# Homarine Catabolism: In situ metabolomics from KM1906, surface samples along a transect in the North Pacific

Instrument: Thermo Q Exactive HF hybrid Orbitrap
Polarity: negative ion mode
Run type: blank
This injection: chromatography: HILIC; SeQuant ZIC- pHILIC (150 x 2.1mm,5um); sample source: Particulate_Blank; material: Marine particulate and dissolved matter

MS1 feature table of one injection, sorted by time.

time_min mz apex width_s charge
18.90 261.913 7.2e4 8 -
18.90 71.013 6.4e4 9 -
18.91 103.039 5.1e4 9 -
18.91 92.966 3.8e4 6 -
18.93 172.007 6.3e4 11 -
18.93 107.037 5.4e4 14 -
18.93 283.630 4.7e4 19 -
18.94 211.063 5.1e4 11 -
18.94 220.945 4.2e4 5 -
18.97 118.040 2.7e5 5 -
18.97 131.035 2.6e5 4 -
18.97 122.035 2.3e5 5 -
18.97 144.056 1.2e5 5 -
18.97 185.010 5.7e4 5 -
18.99 212.017 8.8e4 19 -
19.00 173.977 6.7e4 11 -
19.00 138.914 4.9e4 6 -
19.05 72.992 4.7e4 5 -
19.06 188.954 8.1e4 52 -
19.08 61.001 1.7e5 19 -
19.08 258.944 5.4e4 5 -
19.08 172.007 4.5e4 5 -
19.10 146.024 4.3e4 6 -
19.11 251.921 4.6e4 9 -
19.13 220.945 8.4e4 6 -
19.14 164.939 8.0e4 41 -
19.16 117.018 6.3e4 24 -
19.16 166.952 3.9e4 9 -
19.17 227.202 6.1e4 8 -
19.19 118.941 7.1e4 9 -
19.20 61.027 6.3e4 62 -
19.20 283.630 5.1e4 16 -
19.20 93.017 4.8e4 13 -
19.20 61.009 4.8e4 9 -
19.23 190.073 9.6e4 5 -
19.23 174.078 5.2e4 6 -
19.25 131.035 3.1e5 5 -
19.25 107.024 2.9e5 4 -
19.25 134.035 2.7e5 6 -
19.25 163.062 2.6e5 6 -
19.25 157.051 2.6e5 4 -
19.25 120.056 2.5e5 9 -
19.25 159.067 2.4e5 5 -
19.25 81.045 2.4e5 4 -
19.25 130.040 2.4e5 5 -
19.25 118.040 2.3e5 5 -
19.25 150.066 2.1e5 5 -
19.25 171.067 2.1e5 5 -
19.25 65.997 2.0e5 5 -
19.25 133.051 2.0e5 5 -
19.25 121.040 2.0e5 5 -
19.25 123.055 1.9e5 6 -
19.25 162.067 1.9e5 8 -
19.25 175.062 1.9e5 5 -
19.25 95.024 1.8e5 6 -
19.25 108.019 1.8e5 5 -
19.25 186.078 1.8e5 7 -
19.25 110.035 1.7e5 7 -
19.25 111.055 1.6e5 6 -
19.25 147.067 1.6e5 4 -
19.25 124.051 1.6e5 6 -
19.25 125.035 1.5e5 5 -
19.25 90.009 1.4e5 5 -
19.25 97.040 1.4e5 11 -
19.25 93.008 1.4e5 7 -
19.25 111.019 1.4e5 7 -
19.25 160.051 1.3e5 5 -
19.25 189.078 1.3e5 6 -
19.25 144.056 1.2e5 8 -
19.25 202.073 1.1e5 9 -
19.25 138.066 1.1e5 14 -
19.25 177.078 1.1e5 9 -
19.25 99.019 1.0e5 21 -
19.25 146.035 9.6e4 6 -
19.25 139.050 8.5e4 7 -
19.25 172.062 8.4e4 15 -
19.25 140.046 7.6e4 11 -
19.25 161.046 7.4e4 6 -
19.25 166.061 7.3e4 11 -
19.25 150.030 7.2e4 6 -
19.25 96.056 6.9e4 7 -
19.25 164.046 6.6e4 5 -
19.25 161.083 6.4e4 8 -
19.25 135.056 5.7e4 5 -
19.25 143.071 5.5e4 13 -
19.25 100.039 5.4e4 9 -
19.25 94.029 5.0e4 7 -
19.26 149.046 1.1e5 12 -
19.26 187.062 1.0e5 11 -
19.26 227.024 1.0e5 33 -
19.26 173.046 1.0e5 7 -
19.26 133.040 8.3e4 13 -
19.26 198.078 7.7e4 8 -
19.26 89.013 7.5e4 6 -
19.26 116.024 6.7e4 5 -
19.26 183.067 6.2e4 5 -
19.28 174.954 7.6e4 48 -
19.28 173.977 6.4e4 13 -
19.28 214.934 6.1e4 32 -
19.29 195.947 6.7e4 17 -
19.29 258.921 5.3e4 5 -
19.31 264.943 4.8e4 18 -
19.35 115.003 5.3e4 26 -
19.35 116.019 5.1e4 9 -
19.37 325.184 4.2e4 7 -
19.38 142.962 6.6e4 33 -
19.38 172.007 5.1e4 8 -
19.38 154.968 3.8e4 11 -
19.41 61.037 5.4e4 17 -
19.43 136.979 7.7e4 44 -
19.43 111.019 6.5e4 12 -
19.43 72.992 5.0e4 7 -
19.44 202.073 7.4e4 7 -
19.44 109.941 7.3e4 19 -
19.44 134.072 4.2e4 6 -
19.44 94.029 3.8e4 8 -
19.46 61.017 1.9e5 7 -
19.46 211.912 1.9e5 4 -
19.49 61.001 2.0e5 65 -
19.49 212.132 8.5e4 14 -
19.49 165.019 8.2e4 34 -
19.49 61.036 6.5e4 51 -
19.49 134.984 5.6e4 11 -
19.49 237.124 4.9e4 7 -
19.50 137.035 7.1e4 9 -
19.50 138.066 6.6e4 14 -
19.50 162.967 4.8e4 8 -
19.52 145.051 3.1e5 10 -
19.52 65.997 1.2e5 10 -
19.52 108.019 1.0e5 12 -
19.52 142.962 6.4e4 14 -
19.52 135.035 6.4e4 62 -
19.52 311.169 4.6e4 6 -
19.52 138.030 3.6e4 6 -
19.53 173.977 7.6e4 51 -
19.53 92.966 5.0e4 5 -
19.55 117.928 7.5e4 66 -
19.55 195.947 7.4e4 8 -
19.55 263.912 6.4e4 17 -
19.56 230.967 6.2e4 13 -
19.56 194.970 4.8e4 8 -
19.58 117.018 8.4e4 26 -
19.58 138.913 7.1e4 35 -
19.58 264.943 6.9e4 21 -
19.58 71.013 4.9e4 12 -
19.58 158.126 4.9e4 11 -
19.62 284.268 8.9e4 131 -
19.65 272.925 7.6e4 38 -
19.68 337.906 5.1e4 9 -
19.70 212.132 1.0e5 34 -
19.70 172.007 6.5e4 14 -
19.70 250.922 5.9e4 13 -
19.71 146.024 5.0e4 24 -
19.73 141.000 2.8e5 87 -
19.73 61.018 1.5e5 5 -
19.73 93.019 8.4e4 18 -
19.73 99.019 5.5e4 10 -
19.73 165.040 4.8e4 5 -
19.74 212.240 9.4e4 13 -
19.74 188.954 8.0e4 54 -
19.74 211.063 5.9e4 8 -
19.74 325.185 5.3e4 6 -
19.77 156.000 1.7e5 9 -
19.77 270.066 1.6e5 155 -
19.77 272.884 8.0e4 62 -
19.77 74.024 7.2e4 17 -
19.77 230.967 5.1e4 5 -
19.77 134.071 4.4e4 7 -
19.79 174.974 8.2e4 42 -
19.79 97.040 6.2e4 30 -
19.79 155.946 4.8e4 23 -
19.80 227.021 1.1e5 43 -
19.80 158.016 7.0e4 16 -
19.80 112.998 6.8e4 53 -
19.80 63.961 6.6e4 35 -
19.80 69.008 4.9e4 6 -
19.82 258.944 5.2e4 10 -
19.82 113.035 4.1e4 5 -
19.83 118.040 3.1e5 4 -
19.83 136.051 3.1e5 8 -
19.83 171.067 2.7e5 4 -
19.83 130.040 1.9e5 7 -
19.83 124.051 1.6e5 8 -
19.83 90.009 1.5e5 12 -
19.83 66.009 1.3e5 6 -
19.83 116.024 1.1e5 12 -
19.83 144.056 1.1e5 15 -
19.83 67.029 8.3e4 36 -
19.83 94.029 7.8e4 8 -
19.83 177.078 7.6e4 8 -
19.83 141.966 6.9e4 62 -
19.85 228.934 5.2e4 8 -
19.85 293.176 4.9e4 4 -
19.86 212.018 9.8e4 11 -
19.86 123.901 6.8e4 33 -
19.86 115.003 6.2e4 13 -
19.86 263.912 6.2e4 5 -
19.86 68.024 5.5e4 7 -
19.88 61.036 7.2e4 15 -
19.89 112.985 8.6e4 38 -
19.89 192.951 5.3e4 4 -
19.91 135.035 5.1e4 8 -
19.92 108.019 1.3e5 32 -
19.92 173.046 6.4e4 11 -
19.94 220.945 6.0e4 8 -
19.94 116.949 5.8e4 7 -
19.96 156.000 1.6e5 21 -
19.96 136.978 9.3e4 26 -
19.96 165.019 8.2e4 6 -
19.96 113.035 5.4e4 15 -
19.97 117.018 7.2e4 13 -
19.97 203.936 5.5e4 12 -
19.99 61.001 2.1e5 56 -
19.99 61.998 1.7e5 90 -
19.99 195.906 6.9e4 4 -
19.99 261.913 5.3e4 6 -
20.00 100.039 5.9e4 12 -
20.02 194.970 4.5e4 5 -
20.03 94.029 5.5e4 5 -
20.06 133.051 1.8e5 14 -
20.06 121.040 1.0e5 17 -
20.06 177.078 7.7e4 9 -
20.06 172.062 6.9e4 6 -
20.06 164.046 6.6e4 5 -
20.06 116.024 5.7e4 6 -
20.06 283.630 5.5e4 14 -
20.08 166.061 5.1e4 15 -
20.08 115.003 4.8e4 13 -
20.08 108.039 4.2e4 5 -
20.08 108.056 3.8e4 6 -
20.09 272.925 7.5e4 72 -
20.09 190.073 6.6e4 18 -
20.09 146.035 6.4e4 10 -
20.09 134.986 4.8e4 20 -
20.09 215.082 4.2e4 8 -
20.11 135.982 1.1e5 35 -
20.11 142.962 6.6e4 32 -
20.12 258.944 6.4e4 8 -
20.12 146.024 5.1e4 10 -
20.12 194.970 3.8e4 5 -
20.14 65.997 1.9e5 14 -
20.14 192.951 7.3e4 16 -
20.15 211.912 2.2e5 7 -
20.15 116.949 8.0e4 7 -
20.15 272.884 7.4e4 35 -
20.15 92.966 4.6e4 14 -
20.17 66.009 1.9e5 20 -
20.17 99.019 1.0e5 14 -
20.17 174.954 8.4e4 10 -
20.17 195.906 8.3e4 17 -
20.18 148.051 2.7e5 7 -
20.18 61.017 1.9e5 5 -
20.18 238.892 6.8e4 40 -
20.18 134.072 6.4e4 7 -
20.18 258.922 5.7e4 7 -
20.18 158.976 4.6e4 14 -
20.20 177.078 1.2e5 27 -
20.20 206.163 5.6e4 7 -
20.21 165.040 5.4e4 9 -
20.24 61.027 5.1e4 22 -
20.27 155.946 4.3e4 14 -
20.29 211.067 4.7e4 7 -
20.30 69.008 5.4e4 5 -
20.32 157.051 1.9e5 7 -
20.32 198.078 8.5e4 22 -
20.33 146.035 8.3e4 15 -
20.33 161.046 5.5e4 5 -
20.33 146.024 4.7e4 10 -
20.35 119.024 7.8e4 18 -
20.35 164.046 6.1e4 12 -
20.35 249.970 5.3e4 8 -
20.35 89.013 5.2e4 8 -
20.35 214.934 4.7e4 15 -
20.36 135.035 4.2e4 8 -
20.38 123.901 6.2e4 34 -
20.39 212.132 9.2e4 15 -
20.39 283.630 4.3e4 7 -
20.39 165.041 4.1e4 8 -
20.41 113.035 8.4e4 22 -
20.41 94.029 6.5e4 46 -
20.41 165.019 6.1e4 32 -
20.42 136.979 6.8e4 46 -
20.44 212.236 2.1e5 8 -
20.44 152.046 8.6e4 16 -
20.45 156.000 1.2e5 9 -
20.45 71.013 5.4e4 13 -
20.48 110.035 1.9e5 9 -
20.48 108.019 1.7e5 6 -
20.48 66.009 1.5e5 8 -
20.48 65.997 1.3e5 9 -
20.48 187.062 1.2e5 6 -
20.48 138.066 1.1e5 31 -
20.48 190.073 8.4e4 7 -
20.48 69.008 7.6e4 5 -
20.48 116.024 7.3e4 20 -
20.48 166.061 7.2e4 12 -
20.48 150.030 6.7e4 9 -
20.48 135.030 6.4e4 13 -
20.48 72.008 5.2e4 12 -
20.48 61.037 3.9e4 4 -
20.50 163.062 2.8e5 5 -
20.50 136.051 2.7e5 5 -
20.50 120.056 2.5e5 5 -
20.50 122.035 2.4e5 10 -
20.50 134.035 2.2e5 17 -
20.50 150.066 2.1e5 4 -
20.50 159.067 2.0e5 5 -
20.50 107.024 2.0e5 9 -
20.50 81.045 1.7e5 18 -
20.50 118.040 1.6e5 9 -
20.50 171.067 1.5e5 14 -
20.50 162.067 1.3e5 8 -
20.50 186.078 1.3e5 25 -
20.50 227.010 7.3e4 10 -
20.50 173.046 7.0e4 16 -
20.50 172.062 6.5e4 10 -
20.50 165.077 6.5e4 7 -
20.50 143.071 6.4e4 18 -
20.50 96.056 5.2e4 5 -
20.50 185.083 4.8e4 5 -
20.50 110.043 4.7e4 15 -
20.50 123.973 3.8e4 10 -
20.51 108.056 6.0e4 10 -
20.53 117.928 5.3e4 9 -
20.54 212.017 7.3e4 11 -
20.54 87.019 4.3e4 13 -
20.56 283.630 5.0e4 18 -
20.59 61.017 2.2e5 15 -
20.67 172.007 7.6e4 40 -
20.68 100.039 5.8e4 12 -
20.68 61.027 5.4e4 15 -
20.70 212.240 9.9e4 21 -
20.70 142.962 6.5e4 36 -
20.70 180.958 5.1e4 8 -
20.71 93.033 2.7e5 89 -
20.71 201.078 8.2e4 6 -
20.71 80.011 6.7e4 23 -
20.71 188.954 5.7e4 8 -
20.71 325.185 4.7e4 10 -
20.73 105.045 2.9e5 7 -
20.73 150.066 2.3e5 7 -
20.73 157.051 1.9e5 6 -
20.73 124.051 1.8e5 8 -
20.73 133.051 1.8e5 10 -
20.73 121.040 1.5e5 5 -
20.73 162.066 1.4e5 9 -
20.73 149.046 1.3e5 5 -
20.73 137.035 1.3e5 8 -
20.73 144.056 1.3e5 5 -
20.73 202.073 1.2e5 9 -
20.73 177.078 1.1e5 7 -
20.73 173.046 9.1e4 20 -
20.73 119.024 9.1e4 13 -
20.73 198.078 8.7e4 5 -
20.73 166.061 8.0e4 12 -
20.73 93.019 6.7e4 14 -
20.73 110.024 6.5e4 9 -
20.73 146.072 6.0e4 5 -
20.74 82.029 3.0e5 5 -
20.74 66.009 2.8e5 5 -
20.74 107.024 2.2e5 7 -
20.74 61.115 1.3e5 15 -
20.74 164.046 1.0e5 11 -
20.74 160.051 1.0e5 21 -
20.74 173.083 6.5e4 10 -
20.74 132.019 5.8e4 6 -
20.76 65.997 2.2e5 6 -
20.76 108.019 2.0e5 6 -
20.76 81.045 1.9e5 4 -
20.76 125.035 1.7e5 9 -
20.76 97.040 1.4e5 6 -
20.76 152.046 1.1e5 12 -
20.76 140.046 1.0e5 5 -
20.76 69.008 9.5e4 5 -
20.76 139.050 8.5e4 5 -
20.76 135.056 7.4e4 6 -
20.76 138.030 6.7e4 5 -
20.76 150.030 6.5e4 16 -
20.76 216.089 5.6e4 6 -
20.77 173.977 5.8e4 27 -
20.79 138.914 6.7e4 66 -
20.79 117.928 5.9e4 7 -
20.79 91.980 5.4e4 5 -
20.79 116.949 3.8e4 5 -
20.82 238.892 5.8e4 10 -
20.82 129.030 3.9e4 8 -
20.83 174.954 6.0e4 41 -
20.86 212.132 9.5e4 23 -
20.86 89.014 6.7e4 11 -
20.86 157.086 5.7e4 6 -
20.88 227.014 9.2e4 44 -
20.88 123.901 6.2e4 13 -
20.88 219.175 5.2e4 6 -
20.89 80.011 6.4e4 7 -
20.89 193.973 6.0e4 6 -
20.89 88.003 3.4e4 9 -
20.91 61.115 1.2e5 5 -
20.92 71.013 7.0e4 16 -
20.94 115.003 6.4e4 47 -
20.95 177.077 6.9e4 4 -
